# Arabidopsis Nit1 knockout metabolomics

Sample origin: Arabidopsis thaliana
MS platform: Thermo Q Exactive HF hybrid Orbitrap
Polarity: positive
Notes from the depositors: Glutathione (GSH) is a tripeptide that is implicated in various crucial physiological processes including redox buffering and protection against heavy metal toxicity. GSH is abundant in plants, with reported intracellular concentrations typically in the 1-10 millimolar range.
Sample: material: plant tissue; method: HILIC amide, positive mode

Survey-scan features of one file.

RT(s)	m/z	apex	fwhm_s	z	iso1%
476	115.0867	1.3e6	5	-	-
476	102.1279	1.0e6	48	-	-
476	262.1586	9.9e5	3	-	-
476	234.1087	9.5e5	3	-	-
477	72.0445	1.2e6	3	-	-
477	88.0758	7.4e6	3	-	-
477	515.2605	6.1e6	3	1	27
477	258.1452	5.2e6	3	1	12
477	269.1842	5.1e6	2	-	-
477	136.0928	4.2e6	3	-	-
477	235.1114	3.5e6	4	-	-
477	471.1172	3.0e6	3	1	19
477	605.2056	2.8e6	2	-	-
477	212.1032	2.3e6	3	1	6
477	323.1243	2.1e6	3	1	26
477	375.1151	1.9e6	3	1	17
477	233.1133	1.8e6	4	-	-
477	230.1866	1.3e6	6	-	-
477	254.0695	1.2e6	3	-	-
478	86.0602	3.6e6	4	-	-
478	199.1888	1.2e6	54	-	-
478	224.0954	1.0e6	3	-	-
478	206.0848	3.6e6	2	1	9
478	241.0743	1.2e6	13	1	12
478	353.1346	1.0e6	2	-	-
478	553.1439	1.0e6	2	1	33
479	136.0992	5.4e6	2	-	-
479	300.1292	2.3e6	5	1	20
479	286.1765	1.5e6	6	-	-
479	365.1823	1.0e6	2	-	-
479	453.2243	9.6e5	2	2	58
479	265.0679	5.4e6	3	1	8
479	332.1455	3.2e6	3	1	16
479	262.1288	2.2e6	6	1	13
479	173.0559	1.7e6	8	-	-
479	304.1771	1.3e6	3	1	24
479	258.0975	1.3e6	4	-	-
479	366.1697	1.3e6	3	-	-
479	218.1268	1.1e6	2	-	-
480	436.1453	3.2e6	3	1	23
480	337.1397	2.1e6	3	1	19
480	357.2137	1.5e6	3	1	14
480	259.1405	1.4e6	3	-	-
480	260.1608	1.3e6	3	-	-
480	198.0876	5.2e6	3	1	10
480	397.1538	2.1e6	3	1	17
480	419.1123	1.2e6	3	1	20
481	407.0777	1.5e6	3	1	17
481	176.0668	1.4e6	3	-	-
481	391.1035	1.3e6	2	-	-
481	256.0818	6.2e6	3	1	14
481	294.1187	1.4e6	4	1	13
482	180.0868	6.7e6	6	1	7
482	116.0707	4.0e6	3	-	-
482	541.1825	3.0e6	2	1	24
482	203.1028	2.4e6	3	1	11
482	319.1003	1.0e6	3	-	-
482	275.1240	7.9e6	3	1	12
482	88.0758	7.4e6	4	-	-
482	147.0765	3.3e6	9	1	6
482	295.1294	1.6e6	3	1	16
482	335.0952	9.9e5	7	-	-
483	205.1185	7.5e6	3	1	7
483	323.0743	7.3e6	4	1	10
483	171.0766	3.8e6	19	-	-
483	319.1138	1.8e6	2	1	21
483	102.0915	1.3e6	4	-	-
483	357.0694	1.3e6	2	-	-
483	381.0619	1.3e6	4	-	-
483	341.0960	1.2e6	2	-	-
483	122.0813	1.2e6	3	-	-
483	444.2233	1.1e6	3	1	17
483	365.0879	1.1e6	4	1	17
483	370.1546	1.0e6	4	-	-
483	374.1661	5.7e6	3	1	16
483	116.0707	4.2e6	4	-	-
483	184.1810	1.9e6	3	-	-
483	372.0840	1.0e6	2	-	-
484	302.1449	7.6e6	4	1	10
484	349.1147	2.6e6	3	1	14
484	285.1184	2.2e6	4	1	10
484	123.0653	2.0e6	5	-	-
484	215.1139	1.3e6	3	-	-
484	377.1848	1.0e6	3	-	-
484	350.1018	9.8e5	3	-	-
484	342.1399	9.2e5	3	-	-
484	100.0758	7.3e6	10	-	-
484	270.1186	9.7e5	3	-	-
484	294.1547	1.0e6	3	-	-
485	305.1459	7.1e6	4	1	14
485	356.0771	6.9e6	3	1	10
485	233.0923	6.0e6	3	1	16
485	248.1131	3.5e6	3	1	11
485	192.0690	3.5e6	3	-	-
485	279.1190	3.3e6	4	1	10
485	258.1186	3.2e6	3	1	9
485	212.0226	3.1e6	3	-	-
485	263.0741	2.7e6	3	-	-
485	263.1241	2.1e6	4	-	-
485	289.0492	2.0e6	7	1	11
485	330.1762	1.9e6	4	1	13
485	501.2447	1.8e6	2	1	27
485	330.1398	1.7e6	3	-	-
485	128.0708	1.6e6	3	-	-
485	114.0551	1.4e6	9	-	-
485	225.0429	1.4e6	3	-	-
485	243.1090	1.3e6	3	-	-
485	223.0815	1.2e6	3	-	-
485	261.1084	1.1e6	6	-	-
485	452.1700	1.1e6	2	-	-
485	345.0158	9.6e5	16	-	-
485	88.0758	7.5e6	3	-	-
485	280.0853	5.9e6	3	1	13
485	395.1930	5.0e6	2	1	19
485	303.1378	2.7e6	3	1	16
485	516.2446	2.0e6	3	1	31
485	192.0868	1.7e6	3	-	-
485	174.0763	1.6e6	3	-	-
485	325.1431	1.6e6	2	-	-
486	228.1710	3.7e6	3	1	12
486	240.2073	1.5e6	3	-	-
486	413.1062	9.1e5	2	-	-
486	83.0605	3.3e6	3	-	-
486	112.9999	2.5e6	6	-	-
486	408.1434	2.5e6	2	-	-
486	254.0874	1.6e6	8	-	-
486	499.1959	1.4e6	2	1	22
486	265.1220	1.1e6	9	-	-
487	429.1331	2.8e6	3	1	22
487	134.0973	2.0e6	3	-	-
487	209.0845	1.7e6	3	1	11
487	375.1768	1.0e6	3	-	-
487	130.0632	9.2e5	3	-	-
487	287.0699	7.4e6	4	1	15
487	112.0870	3.7e6	2	-	-
487	160.0605	9.2e5	2	-	-
487	189.1235	6.9e6	3	1	10
487	112.0758	5.3e6	4	1	6
487	404.1767	4.7e6	3	1	16
487	70.0652	4.0e6	4	-	-
487	349.2086	3.7e6	3	1	15
487	230.1978	3.2e6	3	1	12
487	303.1666	3.0e6	3	1	13
487	217.1186	2.7e6	4	1	14
487	176.1038	2.5e6	12	-	-
487	213.0639	2.1e6	4	-	-
487	197.0898	1.8e6	5	-	-
487	200.1760	1.5e6	2	-	-
487	272.1607	1.5e6	4	-	-
487	426.1183	1.4e6	5	1	21
487	232.1198	1.1e6	11	-	-
487	158.0813	1.0e6	4	-	-
488	356.1193	2.4e6	5	1	16
488	416.1769	1.6e6	3	-	-
488	516.1929	9.2e5	3	-	-
489	88.0758	6.4e6	3	-	-
489	249.1084	3.8e6	8	1	11
489	357.2137	2.9e6	6	-	-
489	162.0949	2.5e6	3	-	-
489	121.0626	1.1e6	5	-	-
489	150.0763	1.1e6	5	-	-
489	435.0905	1.0e6	4	-	-
489	177.0871	5.6e6	4	1	8
489	164.0707	3.8e6	3	1	9
489	419.1452	2.4e6	2	1	24
489	118.0652	1.9e6	33	-	-
489	222.0798	1.3e6	5	-	-
489	243.1091	1.2e6	3	-	-
489	329.1346	1.2e6	3	-	-
489	369.2138	1.1e6	4	-	-
489	446.1299	9.9e5	3	-	-
489	236.0590	9.9e5	7	-	-
489	494.1873	9.7e5	3	-	-
489	248.0323	9.5e5	3	-	-
489	322.0691	9.4e5	3	-	-
490	187.1080	5.0e6	4	-	-
490	306.0490	2.4e6	3	-	-
490	306.1486	1.7e6	4	1	18
490	173.0924	7.3e6	3	1	9
490	219.0978	5.4e6	5	1	10
490	278.1238	5.0e6	7	1	10
490	231.0981	9.7e5	12	-	-
490	275.0166	1.5e6	6	-	-
490	349.1723	1.4e6	5	1	16
490	259.0429	1.2e6	8	-	-
490	259.0928	1.2e6	4	1	11
491	184.0720	2.9e6	3	-	-
491	286.0926	2.1e6	5	1	14
491	245.0061	1.4e6	2	-	-
491	229.1298	1.3e6	3	-	-
491	229.0323	1.3e6	2	-	-
491	244.0948	7.7e6	3	1	8
491	121.0690	7.2e6	2	-	-
491	88.0758	7.0e6	3	-	-
491	277.1035	2.2e6	3	-	-
491	319.0963	2.0e6	3	-	-
491	252.1081	1.5e6	5	1	13
492	116.0708	6.2e6	7	1	6
492	240.2074	1.1e6	3	-	-
492	247.1292	3.5e6	2	1	12
492	241.0821	1.7e6	5	-	-
492	343.1980	1.1e6	6	1	19
493	129.0660	4.4e6	2	-	-
493	261.1085	1.8e6	3	1	12
493	510.2200	1.5e6	2	1	27
493	432.2459	1.0e6	2	-	-
493	116.0707	6.6e6	7	1	6
493	71.0493	1.3e6	3	-	-
494	502.2625	2.1e6	3	1	22
494	100.0758	7.3e6	10	-	-
494	125.0428	3.2e6	1	-	-
494	527.1671	9.6e5	3	-	-
495	102.0551	5.0e6	4	-	-
495	76.0395	5.0e6	2	-	-
495	346.0552	1.9e6	3	1	18
495	64.0198	5.3e6	3	-	-
495	118.0864	3.3e6	18	-	-
495	125.0428	7.0e6	3	1	5
495	73.0289	1.6e6	4	-	-
496	331.1503	5.3e6	3	1	18
496	64.0190	4.6e6	4	-	-
496	170.1653	4.2e6	4	1	9
496	158.0813	6.8e6	1	1	11
496	388.1353	3.2e6	3	1	17
496	245.1611	2.1e6	6	-	-
496	194.1542	1.3e6	51	-	-
496	488.2103	1.2e6	2	-	-
496	344.0757	1.0e6	4	-	-
496	196.0642	9.2e5	10	-	-
497	152.0568	4.4e6	5	-	-
497	176.1051	2.6e6	3	-	-
497	70.0652	2.6e6	3	-	-
497	125.0710	1.8e6	4	-	-
497	207.0802	1.8e6	2	-	-
497	164.0919	1.5e6	5	-	-
497	139.0866	1.5e6	4	-	-
497	146.1652	1.1e6	11	-	-
497	289.1218	1.6e6	3	-	-
497	214.0850	1.4e6	4	-	-
497	156.0769	1.0e6	7	-	-
498	100.0758	7.2e6	4	-	-
498	312.1305	4.2e6	2	-	-
498	85.0284	1.4e6	1	-	-
498	421.1931	9.7e5	2	-	-
498	88.0758	5.5e6	4	-	-
498	251.1062	4.3e6	4	-	-
498	176.0919	3.9e6	4	1	5
498	97.0285	3.3e6	1	-	-
498	233.1209	1.7e6	7	2	39
498	382.0829	1.4e6	6	-	-
498	517.2245	1.3e6	3	-	-
498	143.0816	1.0e6	3	-	-
499	254.1137	2.2e6	3	-	-
499	400.1453	4.2e6	2	-	-
499	256.1021	4.1e6	3	1	11
499	342.1398	3.7e6	2	1	14
499	462.1821	3.5e6	3	1	16
499	238.0923	2.5e6	3	1	8
499	99.0442	2.3e6	6	-	-
499	527.1584	2.1e6	3	1	20
499	274.0924	1.9e6	3	-	-
499	515.2600	1.6e6	4	-	-
499	109.0285	1.6e6	3	-	-
499	239.0586	1.5e6	3	-	-
499	205.0822	1.4e6	3	-	-
499	580.2086	1.4e6	2	-	-
499	347.0949	1.3e6	2	-	-
499	592.2086	1.3e6	2	-	-
499	398.1297	1.3e6	6	-	-
499	204.0869	1.2e6	3	-	-
499	522.2029	1.1e6	2	-	-
499	284.0977	9.2e5	4	-	-
500	263.0876	7.0e6	2	1	8
500	198.0974	5.0e6	5	1	6
500	69.0336	2.9e6	4	-	-
500	90.0356	2.2e6	4	-	-
500	168.0656	1.3e6	4	-	-
500	163.0602	8.1e6	4	1	6
500	289.0920	6.9e6	4	1	15
500	259.0816	3.5e6	4	1	17
500	300.1288	2.9e6	3	1	11
500	307.1027	2.6e6	5	-	-
500	265.1218	2.5e6	3	-	-
500	252.1081	2.2e6	8	1	9
500	358.1347	2.0e6	3	1	10
500	90.0374	1.4e6	4	-	-
500	264.1080	1.0e6	2	-	-
500	115.0391	1.0e6	4	-	-
500	534.2036	9.8e5	3	-	-
500	271.0816	9.4e5	4	-	-
500	504.1928	4.3e6	3	1	24
500	222.0797	3.5e6	6	1	9
500	340.1242	3.0e6	4	1	14
500	234.0975	3.0e6	4	1	13
500	246.1451	2.9e6	2	-	-
500	261.1084	2.6e6	2	1	14
500	252.1444	2.6e6	3	1	6
500	174.0875	2.4e6	4	-	-
500	726.3820	1.5e6	2	2	61
500	210.0798	1.2e6	4	-	-
500	330.1398	1.2e6	9	-	-
500	175.1190	1.1e6	4	-	-
500	487.1561	9.6e5	3	-	-
501	144.0657	5.8e6	4	1	8
501	143.1544	3.0e6	3	1	4
501	97.0286	7.2e6	4	-	-
502	148.0792	3.3e6	3	-	-
502	130.0864	1.5e6	3	-	-
502	429.0433	4.0e6	2	1	16
502	294.1189	3.9e6	4	1	14
502	263.1240	3.6e6	5	1	15
502	413.0693	2.3e6	2	-	-
502	388.1816	1.9e6	6	1	15
502	354.0790	1.3e6	2	-	-
502	466.1195	9.7e5	2	-	-
502	279.1012	9.4e5	2	-	-
502	84.0809	9.2e5	3	-	-
503	88.0758	5.8e6	4	-	-
503	275.1352	5.4e6	2	1	12
503	245.1134	5.3e6	2	1	10
503	195.0687	5.1e6	2	1	9
503	230.0790	3.6e6	2	-	-
503	231.1817	2.8e6	3	1	10
503	178.1076	2.4e6	2	-	-
503	284.1165	2.0e6	5	-	-
503	299.1357	1.7e6	8	1	10
503	347.1565	1.6e6	2	-	-
503	157.0609	1.4e6	8	-	-
503	244.1658	1.4e6	3	-	-
503	379.1036	1.4e6	2	-	-
503	231.1708	1.2e6	2	-	-
503	390.1610	1.2e6	2	-	-
503	220.0818	1.1e6	2	-	-
503	175.0715	1.0e6	3	-	-
503	230.1138	1.0e6	4	-	-
503	258.1814	1.0e6	2	-	-
503	245.1247	9.8e5	2	-	-
503	117.0547	1.3e6	4	-	-
504	332.1554	6.9e6	4	1	12
504	153.0758	3.4e6	4	-	-
504	128.0707	3.1e6	3	-	-
504	244.1294	7.9e6	3	1	12
504	315.1288	1.7e6	4	1	15
504	184.1083	1.6e6	3	-	-
504	390.0856	1.3e6	3	-	-
504	400.1452	1.1e6	4	-	-
504	370.0984	9.5e5	2	-	-
504	100.0758	7.4e6	5	-	-
504	730.1677	1.1e6	3	1	29
505	192.1001	2.2e6	3	-	-
505	61.0399	1.0e6	18	-	-
505	88.0758	5.6e6	6	-	-
505	173.0923	5.4e6	3	1	10
505	252.1444	3.5e6	3	1	8
505	84.0445	2.3e6	8	-	-
505	220.1293	2.1e6	3	1	13
505	229.0587	1.3e6	3	-	-
505	131.1292	1.2e6	8	-	-
505	62.0603	1.2e6	3	-	-
505	381.1982	1.0e6	3	-	-
506	74.0965	2.4e6	6	-	-
506	337.1108	2.0e6	5	-	-
506	158.0271	5.4e6	9	1	8
506	187.1079	3.2e6	3	-	-
506	192.0867	3.1e6	2	-	-
506	72.0809	2.7e6	3	-	-
506	114.1027	2.5e6	3	-	-
506	213.0847	1.7e6	3	-	-
506	74.0713	1.7e6	2	-	-
506	144.6653	9.5e5	2	-	-
506	145.6268	9.3e5	2	-	-
507	146.1420	7.7e6	3	1	7
507	198.1239	5.3e6	2	-	-
507	280.6357	1.1e6	2	-	-
507	180.0690	4.8e6	2	-	-
507	256.1032	9.4e5	2	-	-
507	402.2481	3.0e6	2	-	-
508	296.0661	2.9e6	5	-	-
508	256.9721	1.3e6	3	-	-
508	259.2561	1.3e6	3	-	-
508	98.9841	1.3e6	2	-	-
509	293.1459	4.8e6	5	-	-
509	184.0734	4.3e6	4	-	-
509	125.0003	4.2e6	4	-	-
509	169.0585	3.8e6	5	-	-
509	280.0925	3.5e6	4	-	-
509	253.1180	3.0e6	4	-	-
509	263.2525	3.0e6	4	-	-
509	149.2798	2.7e6	3	-	-
509	98.9845	2.1e6	3	-	-
509	64.7769	2.0e6	4	-	-
509	131.8808	1.1e6	4	-	-
510	171.0765	7.4e6	3	-	-
510	102.0551	6.1e6	5	-	-
510	393.1272	5.8e6	3	-	-
510	135.0813	5.5e6	6	-	-
510	129.0659	3.2e6	7	-	-
510	144.9215	2.8e6	3	-	-
510	146.5865	1.8e6	2	-	-
510	64.7780	1.3e6	4	-	-
